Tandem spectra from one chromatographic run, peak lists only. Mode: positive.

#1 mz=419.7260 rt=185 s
dominant (above 33% of base peak): 230.112
intermediate (8-33%): 217.133 / 231.117 / 245.125 / 252.134 / 337.223 / 365.216
minor (below 8%): 155.079 / 183.146 / 213.086 / 240.170

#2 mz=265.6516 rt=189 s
dominant (above 33% of base peak): 86.095 / 127.087 / 155.079 / 186.110 / 256.146
intermediate (8-33%): 87.097 / 120.081 / 128.090 / 132.083 / 132.106 / 183.147 / 215.073 / 217.135 / 229.155 / 239.110 / 252.126 / 257.143 / 261.161

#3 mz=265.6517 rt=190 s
dominant (above 33% of base peak): 86.098 / 127.093 / 137.076 / 155.083 / 156.086 / 256.148
intermediate (8-33%): 120.081 / 132.098 / 155.058 / 164.078 / 183.133 / 217.128 / 221.102 / 227.173 / 229.140 / 245.126 / 257.132 / 257.166

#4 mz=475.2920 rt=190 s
dominant (above 33% of base peak): 229.154
intermediate (8-33%): 116.071 / 183.148 / 211.140 / 213.122 / 219.145 / 230.156 / 245.131 / 473.273 / 475.289
minor (below 8%): 86.093 / 120.082 / 132.103 / 201.123 / 217.135 / 244.122 / 247.149 / 263.141

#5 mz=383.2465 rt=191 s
dominant (above 33% of base peak): 213.158 / 244.128
intermediate (8-33%): 147.075 / 169.130 / 185.164 / 211.142 / 227.101 / 245.131 / 310.209 / 326.240
minor (below 8%): 86.096 / 130.048 / 183.149 / 197.127 / 229.151

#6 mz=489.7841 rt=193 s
dominant (above 33% of base peak): 229.154 / 326.207
intermediate (8-33%): 173.128 / 201.124 / 226.117 / 327.208 / 340.161 / 453.242
minor (below 8%): 116.068 / 198.118 / 200.143 / 230.160 / 244.126 / 245.118 / 261.128 / 341.168 / 425.247 / 437.211

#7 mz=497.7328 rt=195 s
dominant (above 33% of base peak): 116.070
intermediate (8-33%): 136.074 / 230.076 / 261.120 / 376.183
minor (below 8%): 117.072 / 185.055 / 230.114 / 233.127 / 279.135 / 358.134 / 359.124

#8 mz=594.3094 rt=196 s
dominant (above 33% of base peak): 245.112 / 317.142
intermediate (8-33%): 183.150 / 217.133 / 229.153 / 235.142 / 244.124 / 246.122 / 263.142 / 300.114 / 318.136 / 326.204 / 337.223 / 342.179 / 455.265 / 583.322
minor (below 8%): 252.132 / 360.188

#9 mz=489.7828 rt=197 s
dominant (above 33% of base peak): 173.127 / 183.145 / 229.151 / 326.206
intermediate (8-33%): 86.094 / 106.049 / 116.068 / 201.122 / 211.139 / 217.132 / 226.115 / 235.139 / 244.126 / 245.129 / 263.136 / 327.206 / 340.160 / 453.248

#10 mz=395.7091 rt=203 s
dominant (above 33% of base peak): 217.132 / 229.155 / 245.130 / 261.127
intermediate (8-33%): 86.096 / 116.064 / 120.079 / 132.104 / 136.073 / 192.084 / 197.124 / 228.135 / 233.135 / 245.096 / 246.128 / 257.134 / 302.151 / 383.211

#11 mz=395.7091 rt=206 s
dominant (above 33% of base peak): 229.153 / 237.136
intermediate (8-33%): 110.057 / 116.068 / 166.059 / 167.079 / 183.148 / 189.134 / 193.136 / 201.107 / 202.078 / 219.087 / 230.162 / 233.140 / 252.159 / 348.162 / 350.214 / 376.198

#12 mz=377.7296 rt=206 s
dominant (above 33% of base peak): 169.130 / 197.130 / 229.153 / 296.196
intermediate (8-33%): 116.070 / 120.088 / 183.109 / 195.148 / 197.100 / 205.140 / 211.108 / 225.164 / 230.155 / 263.145 / 290.139 / 297.199 / 360.187 / 367.255

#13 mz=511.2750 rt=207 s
dominant (above 33% of base peak): 245.111 / 283.128 / 396.213
intermediate (8-33%): 116.070 / 171.147 / 199.142 / 217.132 / 229.154 / 284.130 / 342.177 / 368.216 / 397.215 / 455.262
minor (below 8%): 239.132 / 246.112 / 255.131 / 344.183 / 414.211

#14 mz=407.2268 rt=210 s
dominant (above 33% of base peak): 215.137
intermediate (8-33%): 116.068 / 120.077 / 165.103 / 193.095 / 216.140 / 218.128 / 314.139
minor (below 8%): 184.161 / 194.103 / 196.077 / 229.138 / 229.157 / 244.087 / 247.153 / 317.155 / 338.227 / 345.180

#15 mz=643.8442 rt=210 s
dominant (above 33% of base peak): 344.180
intermediate (8-33%): 195.111 / 199.109 / 208.074 / 211.142 / 213.124 / 215.139 / 227.102 / 229.150 / 244.126 / 245.123 / 319.219 / 321.154 / 326.210 / 342.176 / 345.178 / 583.321 / 641.344

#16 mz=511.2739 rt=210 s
dominant (above 33% of base peak): 116.070 / 171.147 / 199.142 / 245.110
intermediate (8-33%): 110.070 / 217.136 / 229.148 / 230.110 / 244.128 / 246.103 / 263.141 / 283.128 / 310.209 / 342.173 / 344.180 / 385.230 / 396.216 / 455.268

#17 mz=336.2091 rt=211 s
dominant (above 33% of base peak): 120.080 / 132.101 / 171.149 / 199.145
intermediate (8-33%): 86.097 / 126.058 / 195.108 / 217.130 / 245.129 / 279.168 / 296.194
minor (below 8%): 133.105 / 167.113 / 172.147 / 196.117 / 197.129 / 314.183 / 315.199

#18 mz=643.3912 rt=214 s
dominant (above 33% of base peak): 229.153 / 244.127 / 643.383
intermediate (8-33%): 116.070 / 183.148 / 211.144 / 217.133 / 230.112 / 230.154 / 245.129 / 284.130 / 301.146 / 325.186 / 326.211 / 337.218 / 342.238 / 376.183 / 553.336

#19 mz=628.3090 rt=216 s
dominant (above 33% of base peak): 229.153 / 230.113 / 231.121 / 245.117 / 326.204 / 469.258
intermediate (8-33%): 116.072 / 183.152 / 197.119 / 211.139 / 215.145 / 227.104 / 244.121 / 259.118 / 284.116 / 344.175 / 356.172 / 383.228

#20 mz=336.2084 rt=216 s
dominant (above 33% of base peak): 120.084 / 132.099 / 171.149
intermediate (8-33%): 103.049 / 116.062 / 133.108 / 167.077 / 172.152 / 195.107 / 214.130 / 219.099 / 266.179 / 285.148 / 294.183 / 296.197 / 314.194 / 319.139 / 324.191

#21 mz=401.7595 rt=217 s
dominant (above 33% of base peak): 229.152
intermediate (8-33%): 116.069 / 183.153 / 223.160 / 230.152 / 245.118 / 251.148 / 310.211 / 364.234 / 376.195 / 376.226
minor (below 8%): 110.064 / 234.126 / 252.156 / 263.140 / 287.183 / 356.159 / 386.163

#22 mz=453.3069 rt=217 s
dominant (above 33% of base peak): 120.081 / 166.083 / 229.154 / 239.175 / 453.303
intermediate (8-33%): 110.071 / 167.085 / 215.139 / 217.128 / 223.151 / 227.103 / 245.127 / 246.138 / 265.154 / 268.167 / 340.214 / 350.215 / 415.241

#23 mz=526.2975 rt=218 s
dominant (above 33% of base peak): 116.070 / 229.153 / 244.131 / 526.298
intermediate (8-33%): 120.079 / 155.065 / 183.157 / 215.137 / 217.129 / 229.123 / 237.120 / 245.116 / 247.109 / 263.129 / 264.128 / 269.147 / 312.167 / 383.235

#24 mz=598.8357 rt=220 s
dominant (above 33% of base peak): 344.179
intermediate (8-33%): 171.108 / 199.105 / 217.135 / 227.102 / 229.113 / 229.153 / 243.166 / 244.127 / 245.120 / 270.180 / 271.166 / 326.167 / 342.179 / 345.185 / 455.268 / 583.322 / 584.326

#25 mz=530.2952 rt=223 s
dominant (above 33% of base peak): 215.136 / 229.153 / 530.301
intermediate (8-33%): 116.055 / 116.074 / 120.080 / 159.093 / 169.132 / 183.137 / 230.160 / 244.125 / 245.103 / 245.122 / 302.153 / 325.188 / 376.223 / 377.226 / 528.324

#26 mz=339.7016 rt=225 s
dominant (above 33% of base peak): 116.071 / 212.116 / 325.200
intermediate (8-33%): 86.094 / 146.021 / 167.076 / 183.157 / 185.106 / 186.105 / 195.092 / 212.053 / 213.111 / 223.085 / 230.058 / 240.105 / 261.144 / 294.120 / 325.141

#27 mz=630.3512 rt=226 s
dominant (above 33% of base peak): 229.152 / 326.206
intermediate (8-33%): 183.148 / 187.107 / 211.145 / 215.141 / 230.155 / 244.097 / 244.130 / 245.113 / 245.128 / 275.114 / 303.109 / 304.107 / 342.181 / 513.248 / 628.311 / 630.355

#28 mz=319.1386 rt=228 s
dominant (above 33% of base peak): 277.128 / 319.138
intermediate (8-33%): 163.060 / 231.123
minor (below 8%): 108.048 / 122.061 / 146.033 / 148.045 / 158.062 / 163.087 / 164.027 / 178.097 / 214.102 / 233.109 / 233.139 / 277.022 / 278.119 / 281.115

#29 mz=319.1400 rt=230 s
dominant (above 33% of base peak): 164.044 / 231.118 / 277.129 / 319.137
intermediate (8-33%): 135.074 / 149.056 / 173.134 / 174.094 / 188.107 / 217.103 / 231.024 / 233.148 / 246.150 / 296.173

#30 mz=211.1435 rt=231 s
dominant (above 33% of base peak): 211.140
intermediate (8-33%): 183.151
minor (below 8%): 154.071 / 174.130 / 209.159

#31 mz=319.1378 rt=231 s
dominant (above 33% of base peak): 319.133
intermediate (8-33%): 160.046 / 185.120 / 216.093 / 231.126 / 277.105 / 277.136 / 282.196 / 295.118
minor (below 8%): 116.072 / 163.062 / 215.093 / 231.088 / 278.131 / 300.154 / 317.206

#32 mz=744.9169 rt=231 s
dominant (above 33% of base peak): 169.133 / 229.152
intermediate (8-33%): 116.070 / 183.147 / 215.139 / 230.110 / 233.123 / 245.114 / 328.223 / 338.133 / 344.181 / 376.191 / 473.248 / 550.277 / 632.321 / 741.365 / 741.428 / 742.431

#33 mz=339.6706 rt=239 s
dominant (above 33% of base peak): 116.067 / 258.060 / 325.137
intermediate (8-33%): 88.109 / 116.041 / 200.126 / 202.090 / 212.123 / 213.138 / 231.105 / 232.107 / 242.066 / 244.130 / 259.111 / 283.104 / 314.179 / 326.153 / 329.163

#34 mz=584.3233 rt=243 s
dominant (above 33% of base peak): 116.074 / 183.149 / 199.105 / 213.156 / 227.102 / 229.155 / 230.108 / 231.120 / 241.153 / 344.177 / 360.201
intermediate (8-33%): 185.161 / 204.143 / 229.106 / 245.090 / 259.111 / 345.193 / 356.173

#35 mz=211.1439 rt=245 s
dominant (above 33% of base peak): 211.140
intermediate (8-33%): 169.076 / 184.159 / 195.071
minor (below 8%): 165.086 / 171.112

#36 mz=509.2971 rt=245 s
dominant (above 33% of base peak): 281.147 / 394.234
intermediate (8-33%): 116.067 / 183.149 / 227.117 / 229.160 / 282.149 / 302.121 / 366.229 / 509.292
minor (below 8%): 184.097 / 253.154 / 266.169 / 283.100 / 292.043 / 335.134 / 394.172 / 395.237

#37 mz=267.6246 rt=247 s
dominant (above 33% of base peak): 167.061 / 185.069 / 213.050 / 221.114 / 223.155
intermediate (8-33%): 95.082 / 195.054 / 209.095 / 209.138 / 212.078 / 224.083 / 227.110 / 231.998 / 249.135 / 250.077 / 251.120 / 251.195 / 262.128

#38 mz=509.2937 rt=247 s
dominant (above 33% of base peak): 281.151 / 394.233
intermediate (8-33%): 116.064 / 173.113 / 183.157 / 184.040 / 211.147 / 227.121 / 229.147 / 245.075 / 245.111 / 255.115 / 282.126 / 321.193 / 326.212 / 338.124 / 366.243 / 507.318

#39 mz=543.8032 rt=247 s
dominant (above 33% of base peak): 116.071
intermediate (8-33%): 117.071 / 120.048 / 183.136 / 229.152 / 233.132 / 245.130 / 262.140 / 403.135 / 414.159 / 473.289
minor (below 8%): 130.063 / 188.108 / 233.743 / 376.230 / 392.169 / 432.249 / 505.255

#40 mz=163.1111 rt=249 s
dominant (above 33% of base peak): 163.108
intermediate (8-33%): 107.048 / 108.054

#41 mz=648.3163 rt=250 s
dominant (above 33% of base peak): 648.310
intermediate (8-33%): 227.111 / 229.151 / 244.126 / 295.109 / 326.212 / 411.235 / 505.255 / 551.263 / 646.281
minor (below 8%): 116.073 / 230.111 / 235.053 / 296.119 / 339.237 / 344.192 / 366.209 / 396.719

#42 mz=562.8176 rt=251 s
dominant (above 33% of base peak): 171.147 / 199.139 / 227.100 / 230.175 / 245.122 / 246.121 / 331.191 / 342.183 / 344.180 / 355.165 / 375.239 / 555.325
intermediate (8-33%): 265.188 / 286.097 / 303.151 / 326.167 / 345.180 / 455.273

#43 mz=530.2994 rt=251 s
dominant (above 33% of base peak): 229.156
intermediate (8-33%): 116.068 / 120.040 / 127.087 / 155.076 / 202.100 / 225.111 / 227.121 / 228.086 / 230.153 / 272.153 / 277.206 / 283.109 / 310.089 / 342.197 / 364.060 / 424.190 / 530.294

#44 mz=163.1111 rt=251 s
dominant (above 33% of base peak): 107.042 / 107.087 / 135.083

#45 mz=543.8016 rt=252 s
dominant (above 33% of base peak): 116.071 / 229.153
intermediate (8-33%): 117.072 / 233.136 / 245.104 / 337.168 / 358.185
minor (below 8%): 217.030 / 217.135 / 234.139 / 244.126 / 261.140 / 262.137 / 283.106 / 360.193 / 365.173 / 370.208 / 375.161

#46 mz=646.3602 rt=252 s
dominant (above 33% of base peak): 360.194
intermediate (8-33%): 158.062 / 161.105 / 195.110 / 227.102 / 229.163 / 230.119 / 245.114 / 259.184 / 260.177 / 264.142 / 269.086 / 291.143 / 318.143 / 345.168 / 361.189 / 463.673 / 644.329

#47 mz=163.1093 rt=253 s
dominant (above 33% of base peak): 107.049 / 163.109
intermediate (8-33%): 135.055 / 135.073

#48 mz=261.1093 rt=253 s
dominant (above 33% of base peak): 261.106
intermediate (8-33%): 154.038 / 165.163 / 175.084 / 215.107 / 243.160
minor (below 8%): 210.165

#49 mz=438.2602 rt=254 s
dominant (above 33% of base peak): 116.070 / 210.108 / 323.189
intermediate (8-33%): 182.116 / 211.111 / 212.111 / 229.150 / 235.099 / 235.131 / 236.043 / 262.042 / 276.148 / 286.128 / 319.068 / 324.211 / 326.201 / 357.196 / 414.061

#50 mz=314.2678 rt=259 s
dominant (above 33% of base peak): 172.130 / 314.271
intermediate (8-33%): 154.123 / 172.094 / 173.128 / 198.185 / 224.098 / 227.062 / 229.078 / 245.106 / 253.126 / 267.214 / 273.139 / 283.173 / 296.216 / 301.121

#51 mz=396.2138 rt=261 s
dominant (above 33% of base peak): 229.152 / 258.063 / 325.143 / 353.141
intermediate (8-33%): 160.066 / 183.152 / 215.093 / 230.156 / 231.122 / 240.049 / 249.930 / 257.091 / 269.174 / 289.104 / 323.136 / 334.127 / 377.284 / 394.173

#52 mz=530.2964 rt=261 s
dominant (above 33% of base peak): 229.139 / 300.145 / 530.303
intermediate (8-33%): 117.076 / 136.054 / 141.100 / 200.045 / 200.067 / 219.122 / 227.123 / 230.154 / 231.152 / 255.112 / 284.137 / 288.204 / 302.150 / 310.198 / 481.156

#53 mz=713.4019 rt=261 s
dominant (above 33% of base peak): 229.153 / 344.180
intermediate (8-33%): 101.071 / 167.121 / 183.149 / 199.080 / 215.135 / 217.112 / 244.133 / 247.118 / 251.140 / 268.025 / 275.121 / 314.189 / 360.207 / 392.216 / 494.276 / 583.333

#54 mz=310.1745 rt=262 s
dominant (above 33% of base peak): 310.174
intermediate (8-33%): 164.108 / 168.062 / 192.061 / 192.081 / 193.091 / 215.118 / 244.160 / 264.147 / 264.180 / 265.084 / 265.162 / 292.166 / 308.218
minor (below 8%): 165.097 / 179.056 / 182.074 / 251.118

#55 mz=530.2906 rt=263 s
dominant (above 33% of base peak): 229.155
intermediate (8-33%): 116.073 / 200.100 / 230.154 / 235.120 / 259.109 / 271.072 / 273.121 / 273.147 / 301.136 / 303.127 / 376.223
minor (below 8%): 106.050 / 183.144 / 226.119 / 271.149 / 378.244 / 437.241

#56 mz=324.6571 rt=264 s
dominant (above 33% of base peak): 110.070 / 163.061 / 183.146 / 185.062 / 185.127 / 185.166 / 188.041 / 206.058 / 209.025 / 211.140 / 213.063 / 220.109 / 224.069 / 244.115 / 273.139 / 285.271 / 301.086 / 302.133

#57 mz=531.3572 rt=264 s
dominant (above 33% of base peak): 229.154 / 235.113 / 531.351
intermediate (8-33%): 116.070 / 155.082 / 172.122 / 214.132 / 236.127 / 245.130
minor (below 8%): 200.199 / 212.106 / 227.108 / 233.140 / 245.170 / 261.097 / 274.155 / 275.135 / 399.070

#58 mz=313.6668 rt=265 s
dominant (above 33% of base peak): 116.071 / 273.133
intermediate (8-33%): 158.119 / 186.104 / 188.044 / 206.063 / 231.075 / 231.118 / 301.131 / 302.132
minor (below 8%): 188.121 / 211.142 / 212.144 / 229.977 / 274.126 / 275.133 / 283.157 / 303.127

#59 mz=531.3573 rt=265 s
dominant (above 33% of base peak): 531.356
intermediate (8-33%): 155.069 / 198.068 / 205.082 / 218.092 / 229.141 / 231.168 / 235.106 / 285.090
minor (below 8%): 120.086 / 158.112 / 236.121 / 239.156 / 247.118 / 302.144 / 304.115 / 308.103 / 457.222

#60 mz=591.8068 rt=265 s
dominant (above 33% of base peak): 229.150 / 245.110
intermediate (8-33%): 116.073 / 157.076 / 213.143 / 227.102 / 237.137 / 246.133 / 310.134 / 320.139 / 342.178 / 358.216 / 367.144 / 371.218 / 376.173 / 394.156 / 454.194 / 586.331

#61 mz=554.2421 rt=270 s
dominant (above 33% of base peak): 245.120 / 264.114 / 280.140 / 292.106 / 308.139 / 309.145 / 326.206 / 360.194
intermediate (8-33%): 183.149 / 230.115 / 244.131 / 251.160 / 263.134 / 265.118 / 281.145 / 293.120 / 308.098 / 534.340

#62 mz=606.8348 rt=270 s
dominant (above 33% of base peak): 227.104 / 344.188
intermediate (8-33%): 217.135 / 229.133 / 230.103 / 242.147 / 259.179 / 273.163 / 287.171 / 313.174 / 342.179 / 345.183 / 355.157 / 384.225 / 460.241 / 583.301 / 583.331 / 604.281

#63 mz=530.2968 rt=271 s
dominant (above 33% of base peak): 166.082 / 229.154 / 235.120
intermediate (8-33%): 200.070 / 214.144 / 230.148 / 244.101 / 263.062 / 273.035 / 280.149 / 283.081 / 299.086 / 350.170 / 359.200 / 406.299 / 458.186 / 459.213 / 528.323

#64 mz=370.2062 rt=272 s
dominant (above 33% of base peak): 229.154 / 273.130
intermediate (8-33%): 178.064 / 183.139 / 188.045 / 206.054 / 211.135 / 255.121 / 274.134 / 301.123 / 302.132
minor (below 8%): 160.053 / 244.018 / 275.042 / 284.092 / 301.194 / 343.243 / 352.225

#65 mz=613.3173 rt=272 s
dominant (above 33% of base peak): 86.098 / 120.080 / 226.116 / 307.118 / 318.177 / 420.197 / 421.199 / 431.261 / 544.354 / 567.228
intermediate (8-33%): 129.099 / 204.138 / 209.097 / 263.100 / 376.180 / 383.226 / 420.138 / 567.264

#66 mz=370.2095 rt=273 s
dominant (above 33% of base peak): 229.154 / 273.136 / 301.130
intermediate (8-33%): 183.148 / 188.048 / 229.104 / 274.139 / 309.129
minor (below 8%): 160.044 / 168.035 / 198.059 / 206.054 / 211.080 / 230.159 / 273.081 / 302.125 / 303.137 / 338.975

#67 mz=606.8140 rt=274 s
dominant (above 33% of base peak): 230.112
intermediate (8-33%): 120.081 / 183.145 / 231.121 / 239.217 / 245.119 / 253.155 / 264.068 / 265.149 / 303.159 / 365.217 / 375.191 / 375.238 / 454.138 / 492.257 / 555.333 / 605.248 / 605.284

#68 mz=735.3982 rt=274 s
dominant (above 33% of base peak): 86.095 / 129.099 / 229.156 / 247.081 / 248.158 / 301.133 / 314.153 / 342.145 / 360.164 / 735.397
intermediate (8-33%): 230.127 / 273.124 / 284.150 / 330.215 / 388.180 / 395.218 / 460.251 / 641.299

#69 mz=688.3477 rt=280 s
dominant (above 33% of base peak): 183.151 / 211.143 / 229.152 / 240.077 / 268.070 / 269.083 / 326.207 / 327.210 / 335.148 / 336.155 / 573.274 / 574.284 / 688.347
intermediate (8-33%): 116.067 / 184.150 / 235.104 / 460.200 / 685.352

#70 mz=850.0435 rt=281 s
dominant (above 33% of base peak): 807.998
intermediate (8-33%): 182.974 / 183.151 / 215.127 / 227.149 / 229.160 / 259.091 / 265.002 / 340.157 / 399.198 / 422.167 / 472.680 / 506.972 / 563.943 / 807.934 / 809.013 / 813.101 / 847.385

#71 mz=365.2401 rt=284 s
dominant (above 33% of base peak): 84.080 / 116.068 / 143.116 / 155.100 / 180.060 / 197.091 / 246.138 / 254.115 / 268.060 / 307.070 / 317.098 / 342.134
intermediate (8-33%): 135.050 / 164.935 / 211.142 / 250.094 / 359.248

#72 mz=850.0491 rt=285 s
dominant (above 33% of base peak): 245.111 / 808.011
intermediate (8-33%): 176.062 / 185.951 / 229.126 / 230.115 / 258.932 / 268.000 / 281.181 / 431.959 / 471.956 / 503.186 / 543.955 / 563.989 / 634.187 / 675.998 / 816.065 / 850.054

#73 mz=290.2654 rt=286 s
dominant (above 33% of base peak): 290.270
intermediate (8-33%): 116.059 / 116.072 / 117.081 / 211.147 / 223.159 / 236.206 / 242.242 / 243.260 / 246.220 / 251.156 / 252.154 / 271.115 / 273.187
minor (below 8%): 245.191

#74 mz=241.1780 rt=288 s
dominant (above 33% of base peak): 93.045 / 147.108 / 205.138 / 223.168 / 224.164
intermediate (8-33%): 122.101 / 182.045 / 187.152 / 225.023
minor (below 8%): 109.093 / 238.036

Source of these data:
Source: Staphylococcus epidermidis
Acquired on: maXis
Study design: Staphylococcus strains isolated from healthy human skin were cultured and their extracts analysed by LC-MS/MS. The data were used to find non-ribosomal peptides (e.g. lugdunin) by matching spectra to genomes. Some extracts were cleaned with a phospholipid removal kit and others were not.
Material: bacterial culture supernatant extract
Extract: methanol
Medium: Tryptic Soy Broth
Setting: healthy human skin isolate
Dataset: Staphylococcus healthy skin isolates
